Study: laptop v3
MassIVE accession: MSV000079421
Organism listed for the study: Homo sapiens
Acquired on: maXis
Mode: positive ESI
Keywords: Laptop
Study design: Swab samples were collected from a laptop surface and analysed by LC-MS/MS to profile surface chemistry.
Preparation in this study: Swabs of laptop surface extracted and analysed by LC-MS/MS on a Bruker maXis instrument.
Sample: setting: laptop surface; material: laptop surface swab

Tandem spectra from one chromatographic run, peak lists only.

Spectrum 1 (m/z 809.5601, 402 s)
105.0702 1
124.9998 1
166.0680 1
184.0719 5
465.3322 1
490.3463 1
493.3259 1
499.2709 1
691.4037 1
791.5004 1
806.5248 1
806.5601 1
807.5084 1
809.5601 100

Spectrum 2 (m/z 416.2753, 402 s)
95.0861 13
134.1119 8
181.1028 8
188.1481 8
236.1669 8
285.2231 13
286.2617 10
295.0693 8
381.3086 12
381.3396 9
383.3235 17
401.3481 13
413.3290 12
416.2769 100

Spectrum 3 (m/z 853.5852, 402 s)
119.0836 13
195.0966 14
259.1931 13
313.2868 10
314.1731 11
349.1537 11
353.1940 13
413.9232 11
503.3297 11
765.5385 13
850.5107 12
850.5369 15
851.5406 17
853.5867 100

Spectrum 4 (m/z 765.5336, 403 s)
163.1189 1
165.0880 1
171.0647 1
197.1324 1
417.2166 1
417.3167 1
501.3038 1
581.3936 1
716.4655 1
761.4858 1
762.5223 1
763.4783 1
765.5334 100

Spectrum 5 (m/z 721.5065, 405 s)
145.1016 1
421.2301 1
465.3366 1
719.4521 1
721.5059 100

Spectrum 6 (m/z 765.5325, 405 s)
157.0504 2
225.0697 2
306.1286 2
306.1738 2
309.1770 2
367.1953 2
427.2605 2
443.2292 2
621.3470 2
749.6924 2
761.5018 3
763.4958 3
763.5773 2
765.5323 100

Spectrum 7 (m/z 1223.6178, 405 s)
113.1014 2
150.0991 2
173.1310 2
295.1680 2
307.2151 2
454.3291 2
473.2133 3
504.3306 2
672.4462 2
1099.6517 2
1220.6823 2
1220.7277 2
1221.7058 2
1223.6169 100

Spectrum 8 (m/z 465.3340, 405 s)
105.0700 12
109.0712 9
123.1224 7
133.1021 7
152.1157 7
159.1127 7
202.1105 8
241.1895 8
277.1767 8
289.2467 7
453.3675 7
462.3539 7
463.3433 8
465.3334 100

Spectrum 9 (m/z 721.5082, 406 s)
109.0672 2
111.0458 2
211.0966 2
217.1342 2
227.1234 2
299.1963 2
395.3068 2
401.2319 2
420.2451 2
493.3245 2
717.4749 2
718.4922 2
719.4614 3
721.5064 100

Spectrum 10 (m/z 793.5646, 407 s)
153.0911 3
189.1270 2
195.0995 3
351.2480 2
406.2162 2
463.2888 3
464.3106 3
465.3334 3
789.4930 3
790.4813 2
790.5247 3
791.4418 3
791.5233 4
793.5634 100

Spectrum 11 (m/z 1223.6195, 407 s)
89.9152 18
158.1215 18
203.1553 16
279.1652 16
299.1929 17
411.3613 34
441.2670 17
481.0716 20
592.4307 18
631.4191 26
632.4268 25
635.3802 26
1221.7617 17
1223.6176 100

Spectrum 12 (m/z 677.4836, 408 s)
159.1175 2
251.1210 2
325.2035 2
337.1621 2
345.2382 2
349.2713 5
350.2706 2
353.2683 4
377.1894 2
417.2351 2
519.3362 2
674.4254 2
675.4475 5
677.4818 100

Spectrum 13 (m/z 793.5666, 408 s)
91.0522 2
184.0734 3
207.1003 2
307.1440 2
335.1824 2
415.2148 2
421.2919 2
427.2473 2
463.3093 2
467.3188 2
789.4568 2
789.5397 2
791.5435 5
793.5671 100

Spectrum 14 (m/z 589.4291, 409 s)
107.0840 1
109.1026 1
157.1026 1
317.1723 2
411.3619 13
412.3659 3
429.3745 1
587.3980 2
589.4302 100

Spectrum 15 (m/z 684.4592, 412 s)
321.2222 23
323.2556 100
324.2653 22
331.1920 28
351.2306 23
365.1347 23
384.1908 57
385.1918 23
402.2337 25
417.2204 20
541.3521 24
681.4596 39
682.4225 33
682.4836 25

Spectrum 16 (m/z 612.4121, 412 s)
188.1081 4
203.0543 8
317.1720 7
319.2130 5
423.3441 4
425.3291 5
591.3978 7
595.3884 6
595.4295 4
597.3365 4
609.3864 12
609.4534 4
610.4094 10
612.4113 100

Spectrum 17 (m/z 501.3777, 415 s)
96.0991 7
107.0209 7
118.9855 7
125.0964 11
161.1287 8
179.9593 8
186.1470 7
208.1340 7
229.1274 9
242.1481 7
277.1869 7
499.2954 9
499.3459 11
501.3734 100

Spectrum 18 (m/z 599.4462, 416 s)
105.0183 10
117.0679 10
137.0922 11
171.1085 11
187.1493 16
243.1732 13
305.1705 15
389.2642 17
475.2877 11
496.4929 10
557.3598 12
597.3428 18
597.4052 21
599.4444 100

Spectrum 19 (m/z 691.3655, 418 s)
142.9374 5
239.0840 5
337.1881 6
361.2359 5
363.2118 5
383.1919 4
467.3657 6
571.4141 18
572.4172 4
655.4249 5
669.4068 6
687.4431 6
689.4774 12
691.3693 100

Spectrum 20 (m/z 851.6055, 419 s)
109.1055 2
325.2632 2
351.2095 2
427.3117 2
447.2869 1
513.3578 1
650.4385 2
779.4356 2
847.5616 2
847.6232 2
848.5345 2
849.5338 3
849.5786 2
851.6048 100

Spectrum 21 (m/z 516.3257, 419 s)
133.0982 10
135.1178 6
141.0881 7
148.1178 6
157.1228 6
203.1390 8
313.2726 10
321.2402 7
371.2565 9
435.3068 7
465.7555 7
513.3652 13
514.3533 7
516.3274 100

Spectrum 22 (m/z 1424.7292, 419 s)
74.0787 12
86.9197 12
312.2654 10
441.2234 16
531.7471 11
616.4317 12
662.3523 10
663.4684 10
771.4589 14
812.8605 10
903.1003 10
1010.6806 10
1366.4998 12
1424.7328 100

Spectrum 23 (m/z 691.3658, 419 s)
213.1179 9
237.0753 14
264.8234 10
303.1912 10
317.1701 9
333.2110 10
379.2532 11
391.2548 9
571.4169 20
573.4119 11
687.4574 20
688.4655 15
689.4600 34
691.3706 100

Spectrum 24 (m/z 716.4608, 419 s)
119.0787 14
221.1847 15
245.1405 14
371.1837 13
417.2280 19
417.2409 21
700.3648 16
712.4536 16
713.4485 41
713.5462 15
713.8009 22
714.4656 22
714.5680 13
716.4611 100

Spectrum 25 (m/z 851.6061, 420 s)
105.0672 1
149.1310 1
193.1267 2
277.2149 1
323.1675 1
389.2589 1
451.2924 1
485.3548 1
493.3298 1
510.2067 1
659.4731 1
847.5658 2
849.5468 3
851.6053 100

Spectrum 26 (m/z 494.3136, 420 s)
97.0683 7
181.1642 8
190.0988 8
265.2538 7
310.2899 8
327.2942 10
348.2668 8
381.2855 16
423.3005 10
430.2370 8
436.3402 11
477.3248 9
492.3407 17
494.3135 100

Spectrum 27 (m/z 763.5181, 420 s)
133.1027 4
223.1317 4
235.0942 5
417.2226 5
423.3038 4
505.3494 4
507.2690 5
507.3031 4
508.3803 5
695.4525 5
717.5087 4
761.4631 9
761.5105 7
763.5158 100

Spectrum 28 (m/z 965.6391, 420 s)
193.1184 5
263.1303 5
350.2103 5
425.2791 5
495.3371 6
755.4642 5
939.2499 5
961.6166 7
961.6750 7
962.6701 5
963.5958 10
963.6406 10
964.1247 6
965.6367 100

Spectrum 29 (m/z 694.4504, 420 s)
147.1126 6
337.6904 6
349.2729 6
365.1379 6
384.2041 6
414.3357 7
441.2719 7
466.3304 7
690.4505 7
691.3747 28
691.4515 38
692.3618 14
692.4639 21
694.4459 100

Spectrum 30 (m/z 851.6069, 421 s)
139.1063 2
221.1344 2
291.1880 2
293.2071 2
309.1656 2
334.1953 2
351.1675 2
366.1682 2
509.3295 2
663.4324 2
677.4496 2
697.4345 2
849.5660 2
851.6049 100

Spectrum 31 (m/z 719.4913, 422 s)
151.1144 3
227.1347 3
277.2066 3
315.8704 2
393.2341 2
417.2147 5
417.2661 3
419.2477 3
547.3486 3
703.4780 3
709.0430 2
716.4767 3
717.4739 6
719.4882 100

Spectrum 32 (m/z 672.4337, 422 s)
109.1024 10
151.1119 10
333.1700 8
347.2538 26
348.2608 11
349.2659 9
378.0923 8
400.2224 11
641.4313 9
653.4417 8
669.4368 18
669.9789 8
670.4457 13
672.4335 100

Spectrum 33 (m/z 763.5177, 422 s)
227.1313 9
233.0479 9
243.1795 10
265.1309 9
331.1921 9
333.2099 13
388.1888 9
437.3131 10
519.3477 8
667.4181 9
675.4605 8
717.5062 20
761.4939 17
763.5143 100

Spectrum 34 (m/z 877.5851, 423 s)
213.1672 2
283.0191 3
284.0286 2
305.1380 3
314.1621 2
375.2042 4
402.2179 2
447.2656 2
537.3790 3
595.3214 4
663.3965 2
874.5635 2
875.5726 5
877.5833 100

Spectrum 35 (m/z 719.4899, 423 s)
375.2980 8
377.2383 7
387.2295 8
401.2263 11
418.2328 7
419.2361 11
421.2618 10
650.4184 7
655.4512 7
701.9653 6
716.4681 7
717.4842 24
717.5670 7
719.4880 100

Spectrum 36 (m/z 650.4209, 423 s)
283.2692 16
317.1971 6
325.2022 9
337.1098 13
367.2785 7
478.3622 6
630.8524 6
632.6567 9
633.4872 6
647.4645 23
648.3647 6
648.4202 15
648.4456 11
650.4199 100

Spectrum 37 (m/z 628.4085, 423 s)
88.8866 3
186.1225 4
199.0914 3
261.1375 4
273.1526 4
331.1487 3
333.1809 4
425.3306 4
429.2791 5
500.2842 3
625.3801 3
625.4227 4
626.4197 3
628.4076 100

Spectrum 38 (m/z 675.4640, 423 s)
211.0940 3
236.1607 2
288.1488 2
335.1812 2
347.2548 2
348.2585 2
361.1988 2
543.3141 2
612.2766 2
646.5366 2
672.4332 5
672.9349 2
673.4310 6
675.4650 100

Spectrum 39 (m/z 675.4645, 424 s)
184.0782 3
190.1616 3
201.1643 3
267.1514 3
359.2184 3
360.1898 3
361.2047 5
403.2388 4
469.3492 4
521.3774 3
673.3785 3
673.4319 8
673.9004 3
675.4622 100

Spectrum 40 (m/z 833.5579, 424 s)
184.0726 6
423.2961 3
451.3030 3
479.3376 3
507.2710 3
509.3372 3
547.3320 3
551.2994 3
552.3085 3
830.4892 3
831.5192 10
831.5275 4
831.8306 3
833.5547 100

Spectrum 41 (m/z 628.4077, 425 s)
109.0989 6
167.1071 8
223.1523 8
225.0695 6
301.2080 5
419.3328 6
422.3324 6
438.3358 6
447.2907 8
522.3829 5
625.4104 19
626.4185 13
626.4311 7
628.4049 100

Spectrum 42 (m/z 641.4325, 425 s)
125.0950 3
251.1192 3
257.1453 4
331.2241 4
345.1995 5
577.4245 3
606.3932 8
606.8931 9
607.3825 3
638.4391 4
639.4051 16
639.4391 9
639.8081 3
641.4327 100

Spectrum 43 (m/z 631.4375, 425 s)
333.1690 2
361.2383 4
375.1921 3
376.2004 3
389.2515 2
391.2068 2
447.2993 2
487.3213 2
505.3322 3
563.3502 3
628.4044 8
628.9115 7
629.4074 5
631.4358 100

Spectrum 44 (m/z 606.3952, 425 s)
283.2626 3
289.1348 3
307.1802 4
311.1705 3
327.2552 2
420.3229 3
563.3303 3
567.3557 3
568.3701 3
589.3929 2
603.4127 9
604.4022 9
604.4332 9
606.3931 100

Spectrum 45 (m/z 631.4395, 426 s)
107.0829 4
199.1082 6
333.1618 6
375.1991 6
376.2068 4
389.2504 4
448.3015 4
505.3344 6
563.3828 5
621.4294 4
628.4048 7
628.9130 4
629.4049 9
631.4391 100

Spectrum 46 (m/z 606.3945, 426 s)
144.0822 5
161.8589 5
283.2670 8
292.1660 6
313.2605 5
403.2526 6
518.4054 7
536.3482 7
567.3764 8
568.3674 6
587.4465 7
603.4400 65
604.4404 40
606.3961 100

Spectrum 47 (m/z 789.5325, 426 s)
232.0957 4
249.1132 4
477.2885 3
507.2753 4
599.3992 3
607.4345 4
633.4121 3
785.4782 4
785.5533 5
786.0541 6
786.5396 5
787.5007 7
787.5169 4
789.5309 100

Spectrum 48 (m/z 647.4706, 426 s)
107.0866 4
119.0830 6
133.1004 4
143.0910 4
210.1354 4
211.0560 5
333.1678 5
337.1244 5
531.3618 4
605.4192 4
645.3882 6
645.4288 12
645.4673 6
647.4680 100

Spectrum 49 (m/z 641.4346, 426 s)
197.0789 4
255.1725 4
283.2717 4
314.2820 4
319.2199 3
331.2252 5
345.2076 4
453.3489 6
606.3944 6
606.8849 3
638.4584 8
639.1504 5
639.4526 15
641.4335 100

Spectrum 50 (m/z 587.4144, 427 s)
100.0753 2
209.0707 3
261.1522 4
305.1733 3
317.1660 5
331.1798 5
422.2673 3
584.3820 12
584.7639 2
584.8818 14
584.9575 3
585.3945 6
585.8954 3
587.4136 100

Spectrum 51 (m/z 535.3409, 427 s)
65.0061 5
123.0853 5
173.1351 6
203.1782 4
210.1214 5
248.9474 4
249.1062 8
375.1871 7
473.3271 6
475.3228 13
476.3223 13
532.3549 8
533.3690 9
535.3387 100

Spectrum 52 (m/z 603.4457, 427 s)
228.1355 4
246.1452 4
267.1719 2
274.1419 3
292.1538 3
305.1750 2
349.1663 2
351.1757 3
370.1966 3
433.3309 3
535.3371 4
600.4238 5
601.4109 6
603.4429 100

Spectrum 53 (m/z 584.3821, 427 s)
78.9928 5
121.0990 6
162.0947 5
197.1159 5
261.1530 6
317.1714 6
330.6827 5
331.1530 5
397.3068 6
424.7595 5
581.3827 8
581.4063 8
582.4070 10
584.3844 100

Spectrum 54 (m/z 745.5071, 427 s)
131.0872 2
221.1112 3
251.0666 2
255.1388 3
317.2437 3
401.2307 2
418.3497 4
419.2410 4
463.2504 4
475.3256 3
489.2760 3
704.4755 3
743.5056 3
745.5074 100

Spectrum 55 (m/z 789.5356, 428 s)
105.0695 16
145.1012 20
184.0729 23
233.1544 14
267.1557 14
421.3321 16
465.3173 14
479.2651 13
589.3641 13
786.0494 36
786.5610 15
787.5071 25
787.5518 16
789.5265 100

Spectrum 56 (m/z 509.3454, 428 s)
133.1258 5
135.1149 5
157.1054 6
159.1186 6
185.1276 9
189.1655 6
193.1253 6
197.0793 13
203.1852 8
313.2740 8
435.3111 5
507.3298 10
507.3624 9
509.3451 100

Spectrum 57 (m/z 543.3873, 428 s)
79.0015 3
135.1192 3
147.1031 3
185.1265 3
287.1467 4
289.1388 3
313.2680 4
314.8500 3
359.2101 3
481.2809 3
540.3561 18
540.8574 14
541.3632 17
543.3868 100

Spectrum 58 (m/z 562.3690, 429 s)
261.1461 5
559.4163 100
560.4207 58
560.4965 6
562.3698 40

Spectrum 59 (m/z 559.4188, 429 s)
101.0578 2
145.0986 3
161.1010 2
235.1278 3
243.2323 2
261.1424 5
262.1395 2
266.1552 3
301.2131 11
302.2067 3
311.1771 2
359.2144 3
557.3784 3
559.4166 100

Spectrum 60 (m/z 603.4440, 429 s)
201.1274 19
228.1390 13
246.1456 11
256.1309 8
274.1434 12
303.1659 10
305.1709 13
430.2185 9
542.3469 10
587.3972 12
600.4102 8
600.4463 9
601.4115 20
603.4387 100

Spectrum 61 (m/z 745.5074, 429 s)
151.1120 16
184.0740 14
237.1581 11
263.0822 12
401.2271 9
417.2459 16
419.2398 17
431.2891 11
445.2684 13
741.4917 12
741.5352 9
742.5250 10
743.4965 17
745.5082 100

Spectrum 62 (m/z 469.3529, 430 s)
106.0706 42
122.1075 46
139.0548 42
157.0882 79
158.0863 43
213.1036 62
228.2344 42
299.9673 48
337.2270 40
343.2349 64
359.1386 41
466.3150 89
467.3817 79
469.3493 100

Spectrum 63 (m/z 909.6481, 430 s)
219.0607 2
267.1443 2
450.3236 1
481.3544 2
505.3505 2
507.3231 2
509.3461 3
531.3267 3
631.4258 1
905.5670 1
906.5781 3
907.5613 3
907.5911 4
909.6480 100

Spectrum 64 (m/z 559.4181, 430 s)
149.1288 6
155.0807 5
158.0765 5
233.1152 7
261.1475 15
262.1504 8
301.2096 26
313.2740 8
347.2509 12
349.2676 7
411.8587 6
556.3871 6
557.3864 19
559.4138 100

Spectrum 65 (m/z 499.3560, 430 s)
109.0637 12
125.1009 12
133.1010 11
153.0936 10
162.9716 11
203.1865 11
261.1506 14
303.3048 12
320.3002 10
391.1567 10
439.3188 11
457.3137 12
497.3658 24
499.3568 100

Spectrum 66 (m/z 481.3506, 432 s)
99.0470 12
109.1045 12
110.0601 11
139.0970 12
193.0938 12
239.2420 31
246.7776 12
258.1227 12
313.2784 13
335.1705 12
345.7447 13
442.4013 12
479.3466 27
481.3488 100

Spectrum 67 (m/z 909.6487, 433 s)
267.1260 1
313.2677 1
414.1255 1
507.3428 1
509.3546 2
511.3788 1
513.3579 1
521.3365 2
521.3845 1
653.4520 1
847.5187 1
907.5588 1
907.6205 2
909.6485 100

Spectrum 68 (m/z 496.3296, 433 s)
123.0800 23
151.0721 9
158.9627 9
169.0908 11
172.1088 12
227.1192 9
313.2704 28
371.2527 7
457.3252 8
481.3505 8
493.3295 12
494.3285 9
494.3826 11
496.3288 100

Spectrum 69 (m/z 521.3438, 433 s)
107.0826 13
201.1225 12
209.0776 100
209.1057 11
211.0941 48
211.1274 14
265.1088 15
313.2729 32
314.2777 22
335.2537 12
518.3485 12
519.2709 14
519.3278 14
521.3442 90

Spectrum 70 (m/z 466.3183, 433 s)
107.0868 4
149.0991 5
175.1460 4
217.1598 5
229.1214 4
247.1806 4
266.1843 5
299.2237 4
383.3031 4
407.3210 7
463.3455 7
463.4967 4
464.3434 5
466.3200 100

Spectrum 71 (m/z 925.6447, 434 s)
211.0967 7
313.2751 4
413.2422 4
421.2866 4
491.3319 4
523.3595 39
524.3649 20
525.3621 5
615.4083 6
631.4339 6
921.9991 12
923.5864 5
923.6389 6
925.6434 100

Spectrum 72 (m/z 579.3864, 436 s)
145.1273 6
163.1163 6
172.0871 6
263.0885 6
265.1029 7
265.1387 7
267.1190 6
267.1552 6
323.1446 6
428.5087 6
577.3792 28
577.3975 25
577.4057 18
579.3853 100

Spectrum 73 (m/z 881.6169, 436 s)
116.0687 3
211.0983 3
235.0924 3
383.3128 11
450.3210 4
455.3525 3
521.3442 5
523.3595 13
524.3601 7
584.3253 3
878.5815 3
879.5677 7
879.6093 5
881.6138 100

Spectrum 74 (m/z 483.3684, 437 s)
97.0995 30
101.0922 14
107.0876 37
125.0959 42
153.0836 15
166.1678 14
171.1029 100
189.1063 17
227.1284 29
239.2394 22
243.1174 14
263.0562 14
481.3474 43
483.3658 95

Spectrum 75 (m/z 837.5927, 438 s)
211.0681 3
287.1984 4
337.0991 6
351.2270 4
351.2637 4
485.2524 4
486.2569 3
523.3626 6
551.3903 4
561.3662 3
833.5404 3
833.6516 4
835.5676 14
837.5906 100

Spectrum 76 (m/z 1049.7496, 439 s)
521.3433 17
523.3602 60
524.3646 24
525.3672 18
545.3424 23
546.3525 20
549.3784 100
550.3765 26
551.3858 19
552.4045 20
577.3740 15
577.4141 16
579.3911 14
605.3987 18

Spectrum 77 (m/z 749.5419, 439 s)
105.0729 1
133.1052 1
233.0777 1
295.1490 1
401.2355 1
419.2442 1
433.2473 1
545.3409 1
661.0404 1
704.4627 1
746.5154 1
747.4797 2
747.5262 3
749.5399 100

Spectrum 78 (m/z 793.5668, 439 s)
165.0912 3
171.1084 2
184.0791 4
199.1344 2
423.3477 3
432.8311 2
449.3329 2
483.2799 2
485.2852 4
531.3413 2
789.5480 2
790.4939 2
791.5310 7
793.5681 100

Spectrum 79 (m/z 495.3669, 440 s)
133.0689 5
137.1345 5
138.9264 5
147.0145 5
183.0980 13
195.1085 5
239.1222 6
295.2686 5
313.2751 8
369.1346 5
381.2777 9
382.3009 5
493.3482 11
495.3650 100

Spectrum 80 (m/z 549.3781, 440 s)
133.1092 7
189.0894 7
209.0732 7
211.0956 9
211.1176 12
224.1499 7
267.1249 13
268.1245 7
339.2939 17
340.2931 9
360.0637 7
485.2499 7
547.3600 31
549.3760 100

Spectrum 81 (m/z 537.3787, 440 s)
45.9119 17
125.0324 14
125.1347 17
133.1033 15
135.1137 15
207.1177 16
209.1114 15
225.1152 17
375.2072 14
417.2490 14
503.4047 16
510.3485 14
535.3583 53
537.3762 100

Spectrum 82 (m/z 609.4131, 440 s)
175.1429 13
277.2211 18
278.1489 14
315.2211 17
317.1701 19
369.3447 13
525.2806 13
553.4213 14
563.3911 18
605.9042 16
606.4059 19
607.4263 47
607.5353 13
609.4166 100

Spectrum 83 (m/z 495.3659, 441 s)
107.0890 4
149.0927 4
180.1518 4
183.0936 5
201.1690 4
217.1463 7
242.1734 4
275.1068 6
338.3752 4
381.2953 7
489.4789 4
493.3414 9
493.3787 4
495.3615 100

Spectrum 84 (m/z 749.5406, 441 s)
259.1626 1
335.1913 1
418.2564 1
449.3252 1
450.3290 1
475.2980 1
506.3530 1
715.6368 1
722.4621 1
729.4663 1
734.4789 1
734.7915 1
747.5014 3
749.5401 100

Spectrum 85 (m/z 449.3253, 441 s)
77.0555 2
106.0794 2
126.9675 3
136.0793 2
152.1089 2
184.9881 2
192.1420 2
193.0859 2
213.1737 2
226.2235 2
265.8088 3
270.2330 3
447.3405 3
449.3258 100

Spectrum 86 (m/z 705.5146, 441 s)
153.0964 1
253.0685 1
261.1479 1
447.2713 1
449.3219 1
703.4697 2
703.7853 1
705.5142 100

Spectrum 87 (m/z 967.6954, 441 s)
262.7120 1
449.3272 2
491.3597 1
493.3459 1
495.3666 5
496.3710 2
549.3732 1
963.6619 1
964.6078 1
964.6608 1
964.8755 1
965.1444 1
965.6351 2
967.6928 100

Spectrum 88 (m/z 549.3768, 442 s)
135.0858 5
139.0528 6
175.1532 5
199.1229 6
212.1008 8
279.1742 7
307.1465 5
430.5004 5
471.4172 5
511.3860 7
518.3527 6
547.3606 14
547.3934 22
549.3787 100

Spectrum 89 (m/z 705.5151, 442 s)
185.1380 1
295.1999 1
305.1459 1
403.2353 1
407.2037 1
449.2074 1
556.3857 1
645.4268 1
689.4792 1
702.8003 1
703.1730 1
703.4808 1
703.7972 1
705.5139 100

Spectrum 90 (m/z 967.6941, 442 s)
247.1669 1
449.3233 2
449.3659 1
450.3333 2
455.3474 1
495.3799 1
505.3460 1
538.3823 1
549.4074 1
550.3780 1
564.3882 1
621.4283 1
965.6437 2
967.6934 100

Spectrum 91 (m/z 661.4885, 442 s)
145.1026 1
279.1627 1
317.1731 1
325.1557 1
333.1671 1
347.2170 1
361.2316 1
377.1970 1
505.3199 1
622.5906 1
659.4480 3
659.7764 1
659.9876 1
661.4883 100
